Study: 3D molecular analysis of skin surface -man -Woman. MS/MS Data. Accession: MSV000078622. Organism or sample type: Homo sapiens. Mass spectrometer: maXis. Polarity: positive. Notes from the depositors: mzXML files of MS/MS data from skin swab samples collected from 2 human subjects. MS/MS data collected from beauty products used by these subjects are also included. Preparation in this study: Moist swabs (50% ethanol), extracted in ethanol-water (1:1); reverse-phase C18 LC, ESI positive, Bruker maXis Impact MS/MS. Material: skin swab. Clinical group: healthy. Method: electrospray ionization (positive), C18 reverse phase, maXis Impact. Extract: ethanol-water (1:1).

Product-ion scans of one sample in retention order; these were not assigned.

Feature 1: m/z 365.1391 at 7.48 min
126.097[41]
226.949[84]
252.057[110]
304.037[57]
312.015[100]
365.135[1000]

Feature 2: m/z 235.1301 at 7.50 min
84.963[208]
107.966[267]
150.975[123]
168.117[246]
191.137[70]
195.118[235]
217.025[91]
217.086[193]
221.105[193]
229.934[102]
231.025[193]
233.074[540]
233.199[64]
235.131[1000]

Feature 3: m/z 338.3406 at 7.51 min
98.072[740]
132.986[800]
213.145[920]
220.076[360]
223.985[660]
249.992[600]
257.046[920]
278.844[260]
299.160[640]
336.355[1000]
338.345[780]

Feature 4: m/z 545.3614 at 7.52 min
166.919[218]
186.123[224]
197.009[256]
215.146[295]
244.169[333]
246.951[167]
277.171[186]
302.896[173]
307.220[160]
332.228[250]
338.109[173]
339.945[154]
342.872[289]
362.930[218]
381.305[167]
388.846[263]
389.769[327]
390.249[224]
429.271[212]
432.212[256]
447.293[417]
450.780[346]
460.863[186]
488.321[224]
497.197[212]
539.859[231]
543.542[244]
545.365[1000]

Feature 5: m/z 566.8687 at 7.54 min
220.932[304]
226.059[235]
226.955[296]
235.141[391]
295.939[339]
318.230[139]
320.136[235]
374.896[244]
413.950[391]
431.893[165]
460.902[278]
465.335[330]
495.809[261]
499.196[365]
539.818[226]
550.389[244]
561.276[52]
564.454[296]
564.533[1000]
564.700[130]

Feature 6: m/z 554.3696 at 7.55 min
117.089[98]
228.252[117]
229.031[80]
231.027[233]
266.272[239]
268.867[227]
284.264[251]
329.187[196]
356.076[190]
362.914[251]
389.140[215]
400.965[270]
418.823[160]
429.274[233]
543.356[86]
544.888[227]
545.036[313]
551.351[282]
551.615[448]
551.899[607]
552.347[190]
552.646[209]
552.787[117]
554.365[1000]

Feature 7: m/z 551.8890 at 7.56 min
122.910[940]
200.948[940]
221.089[420]
279.868[600]
280.914[640]
311.150[700]
338.105[680]
418.880[900]
447.312[860]
498.493[580]
506.340[780]
510.267[500]
539.553[680]
543.351[520]
543.874[1000]
547.437[520]
548.462[660]
550.286[620]

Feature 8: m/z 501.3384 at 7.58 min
158.082[38]
183.100[275]
226.948[319]
431.831[100]
461.539[294]
475.063[162]
499.356[206]
501.339[1000]

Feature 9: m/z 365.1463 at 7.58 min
92.862[500]
163.076[672]
195.125[429]
199.996[186]
217.121[757]
226.952[1000]
240.130[357]
296.850[457]
302.806[543]
319.993[457]
349.040[629]
360.311[214]
361.865[200]
362.244[472]
363.086[658]
363.249[743]
363.290[429]

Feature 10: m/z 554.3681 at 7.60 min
142.016[135]
151.156[176]
201.109[138]
220.927[116]
221.069[129]
226.946[91]
233.134[191]
251.088[132]
275.147[85]
280.888[100]
283.282[75]
353.266[72]
410.959[88]
411.936[78]
416.156[85]
441.326[75]
476.335[113]
476.826[129]
505.352[107]
516.342[141]
543.881[154]
546.874[60]
551.385[72]
551.635[138]
551.893[157]
554.368[1000]

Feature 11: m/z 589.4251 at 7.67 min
98.893[69]
160.071[494]
202.860[333]
298.310[425]
320.859[414]
387.141[195]
421.202[529]
453.328[368]
498.321[575]
503.457[356]
531.127[138]
564.965[172]
578.361[230]
586.431[460]
587.318[333]
587.413[448]
589.430[1000]

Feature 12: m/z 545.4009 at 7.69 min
214.091[896]
233.077[542]
261.028[583]
337.122[813]
436.955[854]
507.234[396]
543.519[1000]

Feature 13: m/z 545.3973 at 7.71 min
78.972[163]
231.054[73]
249.136[37]
337.107[127]
451.202[102]
461.111[155]
510.304[188]
528.369[143]
536.457[151]
539.166[135]
540.304[61]
543.510[102]
545.402[1000]

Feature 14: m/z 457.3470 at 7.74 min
207.103[106]
210.194[89]
289.936[157]
334.182[56]
342.231[80]
343.189[113]
351.857[73]
424.259[80]
451.295[115]
454.311[52]
454.349[61]
454.680[42]
455.330[75]
457.347[1000]

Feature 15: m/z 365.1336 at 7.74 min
122.914[58]
126.945[50]
187.151[72]
226.952[55]
253.877[66]
296.789[35]
305.270[10]
316.198[29]
347.283[50]
361.408[79]
363.222[45]
365.134[1000]

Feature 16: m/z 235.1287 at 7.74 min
119.884[37]
121.037[258]
233.069[307]
233.116[251]
235.131[1000]

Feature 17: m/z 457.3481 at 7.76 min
188.127[271]
220.761[31]
220.929[156]
323.871[120]
368.857[271]
390.284[141]
404.768[224]
429.856[234]
433.466[130]
434.299[109]
442.296[99]
450.770[104]
455.410[234]
457.350[1000]

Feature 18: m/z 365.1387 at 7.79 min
144.071[73]
184.885[99]
196.993[142]
222.043[64]
227.952[81]
245.016[73]
278.146[61]
309.198[116]
325.141[113]
358.157[49]
362.176[55]
362.870[64]
363.150[102]
365.137[1000]

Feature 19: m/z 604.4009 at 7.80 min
101.961[841]
250.883[727]
366.142[863]
428.381[795]
428.846[795]
442.833[750]
461.342[887]
493.202[750]
494.241[795]
512.901[750]
535.245[1000]
560.767[568]
593.135[841]

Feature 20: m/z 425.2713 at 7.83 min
174.896[823]
213.029[235]
214.090[275]
226.946[961]
253.712[745]
260.908[569]
286.942[902]
288.924[726]
290.914[549]
294.182[686]
322.090[549]
338.739[686]
367.373[451]
372.821[196]
382.441[412]
401.731[1000]
404.056[255]
404.184[804]
413.242[804]
417.216[706]
418.445[823]
423.283[373]

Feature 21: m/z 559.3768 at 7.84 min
135.045[367]
154.193[275]
271.144[275]
281.292[117]
288.150[92]
337.165[375]
365.099[158]
367.281[425]
428.237[200]
456.784[233]
463.821[50]
464.992[233]
487.780[275]
527.706[342]
530.380[233]
548.472[392]
551.721[225]
553.373[375]
557.153[142]
557.360[308]
557.670[325]
559.381[1000]

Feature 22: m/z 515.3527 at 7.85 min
177.106[137]
207.081[205]
217.200[132]
226.952[171]
234.937[122]
267.837[49]
270.983[88]
332.914[156]
333.859[166]
344.127[117]
360.886[224]
378.822[166]
382.262[146]
400.898[176]
421.762[151]
442.954[151]
444.308[102]
457.303[151]
466.255[171]
467.442[107]
474.725[210]
483.245[146]
513.352[112]
513.384[73]
515.347[1000]

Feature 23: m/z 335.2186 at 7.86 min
140.153[291]
145.863[216]
158.909[261]
159.015[67]
260.863[239]
301.315[134]
333.183[142]
335.219[1000]

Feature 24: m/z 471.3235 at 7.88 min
135.003[373]
156.951[255]
194.073[255]
197.994[300]
278.142[291]
326.707[200]
335.209[291]
358.929[391]
362.934[418]
365.802[491]
388.944[327]
405.926[118]
427.742[127]
430.384[336]
467.006[227]
468.534[409]
471.325[1000]

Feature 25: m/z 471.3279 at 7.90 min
135.052[150]
156.975[107]
166.086[235]
194.073[115]
200.962[184]
201.123[167]
220.935[141]
226.957[162]
270.082[167]
279.092[184]
280.914[132]
322.797[132]
335.223[158]
336.920[111]
361.218[188]
379.914[145]
391.771[128]
405.188[171]
415.400[141]
440.059[175]
443.229[214]
446.823[128]
451.201[132]
467.165[132]
467.410[103]
468.150[124]
469.400[85]
471.325[1000]

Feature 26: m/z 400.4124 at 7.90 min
269.131[352]
272.801[155]
302.216[155]
335.205[253]
352.405[197]
364.402[169]
364.429[92]
380.678[338]
382.409[260]
383.405[190]
384.400[141]
385.392[345]
397.092[169]
400.413[1000]

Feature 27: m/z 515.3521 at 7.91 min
158.964[293]
213.069[323]
275.150[353]
302.196[353]
321.201[286]
328.097[158]
380.915[316]
446.887[233]
468.891[263]
470.889[113]
499.395[173]
515.350[1000]

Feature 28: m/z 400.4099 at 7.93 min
134.997[192]
139.182[48]
151.097[269]
226.940[212]
236.789[168]
283.262[178]
285.117[154]
365.243[120]
382.401[221]
398.308[207]
398.359[77]
400.414[1000]

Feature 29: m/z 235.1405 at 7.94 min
118.006[592]
213.087[1000]
233.071[852]
233.116[592]
233.141[685]

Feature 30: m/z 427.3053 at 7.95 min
162.914[186]
184.885[142]
226.952[284]
254.966[137]
275.061[251]
288.917[180]
289.923[229]
311.284[164]
314.301[262]
316.064[71]
362.926[197]
380.194[142]
385.189[191]
411.673[208]
421.819[98]
425.210[153]
425.285[175]
425.383[202]
425.760[131]
427.305[1000]

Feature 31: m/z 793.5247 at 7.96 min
121.103[256]
129.986[210]
184.087[375]
184.887[165]
199.166[176]
267.173[227]
276.843[199]
282.977[182]
400.149[176]
410.184[188]
418.820[102]
419.875[34]
449.829[222]
487.775[165]
492.879[222]
560.371[273]
583.874[193]
590.370[222]
592.795[102]
622.859[114]
650.738[119]
657.922[256]
660.799[222]
790.517[210]
790.557[199]
790.999[239]
791.478[290]
793.528[1000]

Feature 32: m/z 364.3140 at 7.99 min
158.967[1000]
185.833[588]
215.195[485]
220.034[456]
226.957[559]
252.869[515]
304.741[603]
311.930[617]
317.236[485]
343.123[500]
354.036[529]
354.692[824]
361.203[603]
362.232[676]

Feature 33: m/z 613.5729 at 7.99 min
206.099[277]
213.083[344]
215.248[286]
228.240[294]
255.234[1000]
283.261[983]
283.348[302]
284.267[781]
288.119[277]
311.286[261]
329.219[302]
337.106[395]
360.277[437]
517.047[361]
570.161[319]
583.435[311]
601.422[261]
601.935[479]
603.440[286]
609.720[437]
609.931[286]
610.413[302]
610.452[773]
610.560[294]
610.880[302]
610.934[252]
611.746[244]
613.576[756]

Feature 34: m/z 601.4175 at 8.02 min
184.887[449]
186.118[530]
215.134[367]
228.995[357]
233.175[459]
234.184[418]
273.169[479]
282.190[449]
302.203[439]
302.705[1000]
303.717[612]
305.172[388]
331.230[561]
332.206[316]
361.256[418]
372.241[449]
389.272[449]
447.320[469]
488.320[337]
503.295[388]
531.300[337]
543.384[663]
568.356[337]
573.860[347]
599.369[418]
599.463[377]
599.896[357]
601.422[735]

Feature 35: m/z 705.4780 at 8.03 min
158.969[342]
201.222[325]
221.924[248]
226.950[641]
251.996[316]
294.933[350]
296.997[316]
361.369[231]
362.926[299]
362.956[350]
365.145[410]
366.895[222]
388.901[316]
411.362[239]
430.908[265]
437.204[214]
499.160[205]
552.211[188]
567.901[273]
628.738[248]
634.865[308]
639.318[171]
658.160[444]
702.471[316]
702.509[410]
702.722[470]
703.456[273]
705.477[1000]

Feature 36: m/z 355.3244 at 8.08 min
172.214[100]
202.067[817]
212.178[483]
218.920[667]
219.774[167]
223.201[567]
267.931[583]
285.961[600]
295.281[467]
312.204[417]
313.299[567]
313.898[733]
314.138[300]
331.299[1000]
331.894[450]
334.142[283]
353.075[567]
353.286[833]

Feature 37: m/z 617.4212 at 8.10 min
109.966[233]
128.951[193]
226.868[199]
226.960[210]
270.096[273]
283.248[199]
287.245[176]
288.069[159]
294.933[273]
312.838[153]
341.856[153]
381.289[170]
430.125[199]
482.738[182]
497.827[244]
501.364[199]
526.207[284]
550.105[182]
553.115[159]
575.755[170]
595.022[227]
601.497[210]
613.437[261]
613.555[222]
614.530[222]
614.574[188]
614.587[256]
617.420[1000]

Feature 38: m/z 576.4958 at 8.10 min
254.712[261]
262.148[278]
263.135[244]
308.887[191]
339.776[244]
362.926[156]
366.138[226]
370.052[287]
408.228[261]
490.223[200]
540.336[339]
572.360[122]
573.207[209]
573.336[165]
573.397[513]
573.414[600]
574.384[557]
574.439[513]
574.824[261]
576.503[1000]

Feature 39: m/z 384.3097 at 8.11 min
271.026[298]
299.232[238]
328.105[452]
338.343[238]
352.776[369]
367.395[155]
382.292[500]
384.315[1000]

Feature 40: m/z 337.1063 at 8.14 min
85.049[45]
121.869[142]
124.093[328]
246.101[284]
258.004[45]
268.238[284]
293.029[291]
297.235[470]
337.104[1000]

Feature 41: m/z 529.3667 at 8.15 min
242.923[107]
243.075[86]
269.958[136]
290.815[40]
292.926[61]
310.091[72]
329.249[78]
343.879[115]
346.805[51]
346.868[64]
349.724[104]
351.842[91]
354.891[75]
356.201[70]
396.930[112]
404.200[70]
411.988[96]
430.918[128]
467.493[110]
481.108[37]
481.832[134]
498.884[120]
521.569[37]
526.435[142]
527.276[61]
527.413[99]
529.369[1000]

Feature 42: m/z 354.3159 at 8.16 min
99.063[383]
129.078[461]
251.154[287]
271.261[174]
288.921[296]
295.268[374]
295.292[356]
296.285[356]
313.289[383]
314.286[374]
331.306[1000]
331.796[113]
332.301[809]
349.315[348]
354.318[252]

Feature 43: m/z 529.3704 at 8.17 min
135.124[17]
184.887[17]
207.172[98]
226.955[130]
296.874[118]
321.847[101]
336.880[75]
336.928[133]
337.100[124]
339.270[81]
341.653[81]
355.191[69]
414.772[124]
432.733[72]
456.817[81]
460.141[104]
510.411[115]
527.390[95]
529.372[1000]

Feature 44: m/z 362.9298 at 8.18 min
139.144[604]
158.970[917]
178.000[792]
226.958[875]
244.175[312]
271.891[1000]
297.111[646]
298.086[667]
351.025[604]

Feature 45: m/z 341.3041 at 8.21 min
163.074[793]
227.943[944]
293.752[925]
306.116[812]
339.107[1000]

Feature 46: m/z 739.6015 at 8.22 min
210.986[111]
226.952[87]
271.121[92]
301.740[97]
355.128[89]
376.729[51]
380.179[133]
381.189[106]
381.298[1000]
382.301[246]
383.308[99]
429.346[70]
430.923[63]
474.925[56]
485.313[82]
492.200[58]
601.234[77]
632.504[77]
674.134[39]
689.439[72]
702.139[116]
706.010[101]
722.553[68]
736.057[121]
736.482[68]
736.990[109]
737.535[92]
738.044[138]

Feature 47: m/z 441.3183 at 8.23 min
155.861[116]
232.916[184]
262.906[193]
303.909[164]
323.242[159]
341.239[140]
346.135[140]
365.149[208]
381.286[77]
388.671[130]
399.290[145]
406.240[203]
408.273[217]
414.218[159]
423.207[222]
424.428[193]
425.195[179]
439.255[237]
439.318[53]
439.371[145]
441.321[1000]

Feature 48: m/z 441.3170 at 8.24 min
170.061[137]
306.872[116]
309.111[42]
323.231[99]
329.000[131]
338.175[66]
352.945[149]
379.725[173]
382.305[119]
394.373[42]
420.382[99]
438.225[104]
439.422[128]
441.317[1000]

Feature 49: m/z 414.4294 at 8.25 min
199.119[133]
278.110[87]
345.210[190]
352.410[77]
360.145[195]
368.350[154]
390.132[51]
396.417[349]
397.454[190]
414.427[1000]

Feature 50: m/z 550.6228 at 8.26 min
85.877[827]
168.158[413]
276.933[440]
277.218[427]
298.347[507]
357.074[187]
378.237[493]
409.262[560]
415.170[320]
482.358[467]
482.804[267]
506.485[360]
518.488[387]
519.168[173]
519.354[240]
536.502[453]
548.217[373]
548.608[360]
548.641[387]
550.623[1000]

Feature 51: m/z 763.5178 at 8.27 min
156.087[273]
158.959[194]
174.123[181]
198.090[141]
220.934[181]
282.884[106]
287.131[181]
297.887[154]
310.305[26]
356.927[167]
381.406[75]
430.910[194]
557.802[150]
566.869[26]
626.685[128]
669.738[185]
717.508[145]
720.789[44]
722.569[62]
735.537[110]
743.510[88]
750.402[154]
759.628[172]
760.536[185]
761.352[198]
763.520[1000]
